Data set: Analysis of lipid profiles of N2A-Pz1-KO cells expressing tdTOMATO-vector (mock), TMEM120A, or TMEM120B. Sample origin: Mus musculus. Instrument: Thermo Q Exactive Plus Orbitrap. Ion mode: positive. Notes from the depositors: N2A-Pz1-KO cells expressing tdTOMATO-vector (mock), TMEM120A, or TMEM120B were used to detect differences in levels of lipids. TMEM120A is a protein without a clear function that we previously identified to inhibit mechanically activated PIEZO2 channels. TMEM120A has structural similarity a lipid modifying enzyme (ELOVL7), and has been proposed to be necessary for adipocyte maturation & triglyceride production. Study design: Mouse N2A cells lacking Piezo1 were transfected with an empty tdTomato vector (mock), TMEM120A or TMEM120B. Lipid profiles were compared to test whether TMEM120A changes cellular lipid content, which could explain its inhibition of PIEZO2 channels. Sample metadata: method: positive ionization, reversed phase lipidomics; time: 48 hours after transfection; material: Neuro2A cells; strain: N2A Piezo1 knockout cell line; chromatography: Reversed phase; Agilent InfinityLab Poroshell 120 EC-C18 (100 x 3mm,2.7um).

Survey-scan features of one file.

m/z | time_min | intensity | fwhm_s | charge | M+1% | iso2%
416.2425 | 7.35 | 5.6e5 | 44 | - | - | -
334.2753 | 7.35 | 2.3e5 | 13 | 1 | 21 | -
460.2687 | 7.37 | 1.1e6 | 12 | 1 | 31 | -
516.3315 | 7.37 | 9.7e5 | 12 | 1 | 32 | 6
437.1929 | 7.37 | 6.0e5 | 12 | 1 | 23 | -
253.1795 | 7.37 | 4.1e5 | 23 | - | - | -
488.3001 | 7.37 | 4.0e5 | 12 | 1 | 29 | -
331.2997 | 7.37 | 1.8e5 | 40 | - | - | -
301.2844 | 7.40 | 9.0e5 | 13 | 1 | 17 | -
248.1852 | 7.41 | 2.1e5 | 50 | - | - | -
307.2474 | 7.42 | 4.4e5 | 54 | - | - | -
253.1795 | 7.42 | 4.0e5 | 19 | - | - | -
231.1588 | 7.42 | 4.0e5 | 60 | - | - | -
324.2739 | 7.42 | 3.6e5 | 60 | - | - | -
354.2844 | 7.44 | 5.1e5 | 47 | 1 | 19 | -
288.2529 | 7.44 | 3.0e5 | 34 | - | - | -
253.1405 | 7.45 | 2.6e5 | 54 | 1 | 18 | -
239.1613 | 7.54 | 6.6e5 | 45 | 1 | 12 | -
272.2580 | 7.55 | 5.5e5 | 42 | 1 | 18 | -
269.1746 | 7.55 | 1.9e5 | 8 | - | - | -
332.2790 | 7.59 | 1.8e5 | 29 | - | - | -
388.3052 | 7.64 | 2.4e5 | 13 | 1 | 18 | -
343.2950 | 7.66 | 7.8e5 | 13 | 1 | 23 | -
320.2427 | 7.66 | 2.2e5 | 35 | - | - | -
489.3164 | 7.66 | 2.1e5 | 12 | - | - | -
474.2975 | 7.68 | 6.5e5 | 12 | 1 | 26 | -
431.2188 | 7.68 | 3.8e5 | 24 | 1 | 29 | -
365.2770 | 7.68 | 2.6e5 | 13 | - | - | -
409.1745 | 7.69 | 8.4e5 | 12 | 1 | 20 | -
404.2191 | 7.69 | 5.1e5 | 12 | 1 | 22 | -
432.2503 | 7.69 | 3.9e5 | 12 | 1 | 21 | -
488.3130 | 7.71 | 7.6e5 | 12 | - | - | -
409.2368 | 7.71 | 6.7e5 | 24 | 1 | 29 | -
554.3319 | 7.72 | 1.8e5 | 19 | 1 | 29 | -
253.1794 | 7.73 | 2.7e5 | 3 | - | - | -
484.2536 | 7.75 | 5.6e5 | 19 | 1 | 30 | -
275.1274 | 7.75 | 1.8e5 | 12 | - | - | -
244.2268 | 7.76 | 7.2e5 | 31 | 1 | 19 | -
382.3157 | 7.76 | 7.0e5 | 42 | - | - | -
327.2135 | 7.76 | 2.2e5 | 35 | - | - | -
209.1897 | 7.78 | 1.8e6 | 33 | 1 | 18 | -
440.2767 | 7.78 | 4.0e5 | 13 | 1 | 28 | -
256.2994 | 7.79 | 6.0e5 | 16 | 1 | 16 | -
322.2583 | 7.80 | 5.7e5 | 41 | 1 | 16 | -
250.1854 | 7.80 | 3.3e5 | 31 | - | - | -
311.1258 | 7.80 | 3.3e5 | 16 | - | - | -
304.2841 | 7.82 | 1.8e6 | 19 | 1 | 18 | -
302.3049 | 7.82 | 9.9e5 | 12 | 1 | 20 | -
455.3871 | 7.82 | 6.2e5 | 13 | 1 | 30 | -
616.1760 | 7.82 | 6.0e5 | 12 | 1 | 34 | 10
469.4028 | 7.82 | 3.9e5 | 13 | - | - | -
441.3715 | 7.82 | 2.7e5 | 14 | 1 | 27 | -
370.2946 | 7.83 | 2.1e5 | 19 | - | - | -
298.3463 | 7.86 | 7.2e5 | 13 | 1 | 22 | -
261.2056 | 7.87 | 5.9e5 | 28 | - | - | -
305.2318 | 7.87 | 2.3e5 | 26 | - | - | -
283.1873 | 7.90 | 5.9e5 | 33 | 1 | 16 | -
278.2321 | 7.90 | 2.2e5 | 39 | - | - | -
332.1192 | 7.92 | 1.7e5 | 11 | - | - | -
310.2007 | 7.93 | 4.6e5 | 29 | 1 | 24 | -
330.2633 | 7.93 | 4.5e5 | 13 | 1 | 21 | -
459.3550 | 7.93 | 2.3e5 | 12 | - | - | -
278.2474 | 7.93 | 2.3e5 | 16 | 1 | 24 | -
223.1689 | 7.93 | 2.2e5 | 49 | - | - | -
437.3731 | 7.94 | 4.6e5 | 13 | - | - | -
223.0633 | 7.94 | 4.4e5 | 14 | - | - | -
473.9484 | 7.96 | 3.2e5 | 23 | - | - | -
211.1689 | 7.96 | 3.1e5 | 54 | - | - | -
225.1821 | 7.96 | 3.1e5 | 12 | - | - | -
360.3273 | 7.96 | 2.3e5 | 34 | - | - | -
428.1981 | 7.97 | 9.7e5 | 13 | 1 | 27 | -
475.9455 | 7.97 | 6.0e5 | 24 | - | - | -
285.1116 | 7.97 | 4.8e5 | 28 | 1 | 25 | -
349.0594 | 7.97 | 2.4e5 | 16 | - | - | -
344.1041 | 7.97 | 2.1e5 | 13 | - | - | -
434.8817 | 7.99 | 1.8e6 | 23 | 1 | 10 | -
414.1822 | 7.99 | 1.0e6 | 13 | 1 | 25 | -
302.1382 | 7.99 | 9.8e5 | 29 | 1 | 23 | -
456.8635 | 7.99 | 9.2e5 | 22 | - | - | -
307.0935 | 7.99 | 8.8e5 | 27 | - | - | -
265.2158 | 7.99 | 2.5e5 | 34 | - | - | -
479.9396 | 7.99 | 2.4e5 | 22 | - | - | -
335.2185 | 7.99 | 2.2e5 | 13 | 1 | 29 | -
297.0819 | 7.99 | 2.1e5 | 13 | - | - | -
228.1954 | 8.00 | 1.1e6 | 14 | 1 | 16 | -
324.2502 | 8.00 | 5.1e5 | 13 | 1 | 21 | -
477.9425 | 8.00 | 4.7e5 | 23 | - | - | -
453.9052 | 8.00 | 2.4e5 | 23 | - | - | -
414.3208 | 8.01 | 3.6e5 | 14 | - | - | -
239.1638 | 8.01 | 1.7e5 | 28 | - | - | -
433.8880 | 8.03 | 4.1e5 | 24 | - | - | -
272.2942 | 8.03 | 2.4e5 | 31 | - | - | -
298.2735 | 8.03 | 2.3e5 | 15 | - | - | -
219.1951 | 8.03 | 1.9e5 | 23 | - | - | -
450.8724 | 8.04 | 1.4e6 | 22 | - | - | -
500.2613 | 8.04 | 3.1e5 | 21 | - | - | -
458.8606 | 8.04 | 2.3e5 | 24 | - | - | -
436.8788 | 8.06 | 4.8e5 | 20 | - | - | -
470.8407 | 8.06 | 1.7e5 | 21 | - | - | -
445.9171 | 8.07 | 1.3e6 | 23 | - | - | -
451.9082 | 8.07 | 8.9e5 | 23 | - | - | -
466.2922 | 8.07 | 3.1e5 | 18 | 1 | 28 | -
468.8435 | 8.07 | 1.9e5 | 23 | - | - | -
431.8910 | 8.08 | 5.2e5 | 23 | - | - | -
291.1951 | 8.08 | 4.0e5 | 14 | 1 | 21 | -
331.1873 | 8.08 | 3.4e5 | 13 | - | - | -
455.8698 | 8.08 | 2.3e5 | 19 | - | - | -
542.3082 | 8.08 | 2.3e5 | 24 | 1 | 33 | -
297.2028 | 8.08 | 1.8e5 | 18 | - | - | -
338.2894 | 8.08 | 1.8e5 | 24 | - | - | -
436.2394 | 8.08 | 1.8e5 | 19 | - | - | -
441.3333 | 8.10 | 6.9e5 | 13 | 1 | 34 | -
219.1740 | 8.10 | 5.3e5 | 17 | 1 | 13 | -
299.1612 | 8.11 | 1.3e6 | 15 | 1 | 20 | -
221.1168 | 8.11 | 5.0e5 | 17 | 1 | 19 | -
294.2059 | 8.11 | 2.6e5 | 13 | 1 | 23 | -
238.1433 | 8.11 | 2.2e5 | 16 | - | - | -
277.1794 | 8.13 | 1.5e6 | 18 | 1 | 18 | -
203.1063 | 8.13 | 4.3e5 | 13 | 1 | 16 | -
201.1634 | 8.13 | 4.0e5 | 11 | - | - | -
381.1092 | 8.15 | 2.6e5 | 18 | 1 | 24 | -
286.2735 | 8.15 | 1.8e5 | 28 | - | - | -
416.2425 | 8.17 | 1.6e6 | 21 | 1 | 27 | -
213.1845 | 8.17 | 4.0e5 | 38 | - | - | -
211.1114 | 8.17 | 3.4e5 | 21 | 1 | 17 | -
318.2997 | 8.17 | 2.9e5 | 21 | 1 | 22 | -
372.3101 | 8.18 | 1.6e6 | 13 | - | - | -
258.2787 | 8.18 | 1.1e6 | 13 | 1 | 17 | -
707.2817 | 8.18 | 4.6e5 | 17 | 1 | 45 | -
350.1722 | 8.18 | 3.7e5 | 11 | 1 | 23 | 34
374.1955 | 8.18 | 3.2e5 | 20 | 1 | 28 | -
504.3194 | 8.18 | 2.3e5 | 11 | - | - | -
288.2527 | 8.20 | 1.5e6 | 13 | 1 | 19 | -
329.3156 | 8.20 | 5.6e5 | 13 | - | - | -
310.2345 | 8.20 | 5.0e5 | 12 | 1 | 21 | -
294.2634 | 8.20 | 2.0e5 | 21 | - | - | -
243.1950 | 8.21 | 2.1e5 | 33 | - | - | -
286.2371 | 8.21 | 1.8e5 | 18 | - | - | -
241.1794 | 8.21 | 1.8e5 | 15 | - | - | -
281.1717 | 8.22 | 1.9e6 | 13 | 1 | 14 | -
259.1899 | 8.22 | 1.0e6 | 13 | 1 | 15 | -
330.2092 | 8.22 | 4.2e5 | 15 | - | - | -
373.3135 | 8.22 | 3.2e5 | 13 | - | - | -
357.1464 | 8.22 | 2.5e5 | 12 | - | - | -
553.2767 | 8.22 | 2.2e5 | 15 | 1 | 39 | -
269.2470 | 8.24 | 5.2e5 | 21 | - | - | -
416.2670 | 8.24 | 2.5e5 | 11 | - | - | -
460.2932 | 8.24 | 2.4e5 | 13 | 1 | 28 | -
207.1740 | 8.24 | 1.8e5 | 68 | - | - | -
269.2108 | 8.24 | 1.7e5 | 7 | - | - | -
335.1646 | 8.25 | 2.1e5 | 16 | - | - | -
277.2158 | 8.26 | 3.2e5 | 18 | - | - | -
518.2484 | 8.26 | 1.8e5 | 20 | - | - | -
528.4100 | 8.26 | 1.8e5 | 14 | 1 | 39 | -
335.2786 | 8.28 | 6.5e5 | 20 | 1 | 21 | -
336.3102 | 8.28 | 3.9e5 | 20 | 1 | 24 | -
357.2605 | 8.28 | 3.4e5 | 19 | - | - | -
436.3990 | 8.28 | 1.9e5 | 19 | - | - | -
422.3833 | 8.29 | 3.0e5 | 14 | 1 | 29 | -
301.1768 | 8.32 | 7.5e5 | 14 | 1 | 18 | -
392.3726 | 8.32 | 3.9e5 | 13 | 1 | 28 | -
361.2726 | 8.33 | 1.0e6 | 14 | - | - | -
378.3570 | 8.33 | 8.8e5 | 16 | 1 | 28 | -
266.2084 | 8.33 | 4.5e5 | 13 | - | - | -
244.2266 | 8.35 | 1.6e6 | 12 | 1 | 18 | -
200.2005 | 8.35 | 5.7e5 | 5 | - | - | -
484.3836 | 8.35 | 2.8e5 | 12 | - | - | -
225.1844 | 8.36 | 2.7e5 | 34 | - | - | -
341.0932 | 8.36 | 2.4e5 | 11 | - | - | -
358.3674 | 8.38 | 9.6e5 | 11 | - | - | -
483.2710 | 8.38 | 2.5e5 | 14 | - | - | -
211.1112 | 8.38 | 2.2e5 | 6 | - | - | -
361.2075 | 8.39 | 6.8e5 | 14 | - | - | -
378.2340 | 8.39 | 4.5e5 | 5 | - | - | -
362.2761 | 8.39 | 3.0e5 | 11 | - | - | -
302.2683 | 8.40 | 1.4e6 | 19 | 1 | 22 | -
313.2341 | 8.40 | 1.2e6 | 20 | 1 | 20 | -
474.2801 | 8.40 | 7.9e5 | 9 | 1 | 23 | -
440.3575 | 8.40 | 6.4e5 | 8 | 1 | 27 | -
383.2158 | 8.40 | 2.9e5 | 7 | - | - | -
265.2561 | 8.40 | 2.8e5 | 17 | - | - | -
315.1950 | 8.40 | 2.8e5 | 11 | - | - | -
417.3396 | 8.40 | 2.3e5 | 12 | - | - | -
219.2103 | 8.40 | 2.0e5 | 11 | - | - | -
725.3495 | 8.42 | 8.9e5 | 15 | 1 | 53 | -
326.3775 | 8.42 | 6.7e5 | 12 | 1 | 28 | -
526.2769 | 8.42 | 4.2e5 | 19 | - | - | -
630.1913 | 8.42 | 3.2e5 | 8 | - | - | -
544.3586 | 8.42 | 2.5e5 | 10 | - | - | -
576.4096 | 8.42 | 2.4e5 | 16 | - | - | -
620.4357 | 8.42 | 2.1e5 | 13 | - | - | -
287.1390 | 8.42 | 1.9e5 | 5 | - | - | -
249.1845 | 8.43 | 1.4e6 | 13 | - | - | -
300.2891 | 8.43 | 1.3e6 | 10 | 1 | 20 | -
205.0855 | 8.43 | 9.3e5 | 7 | - | - | -
408.2854 | 8.43 | 3.7e5 | 14 | - | - | -
673.4484 | 8.43 | 3.0e5 | 8 | - | - | -
475.1616 | 8.43 | 2.8e5 | 12 | - | - | -
401.1750 | 8.43 | 2.5e5 | 9 | - | - | -
630.4258 | 8.43 | 2.5e5 | 12 | - | - | -
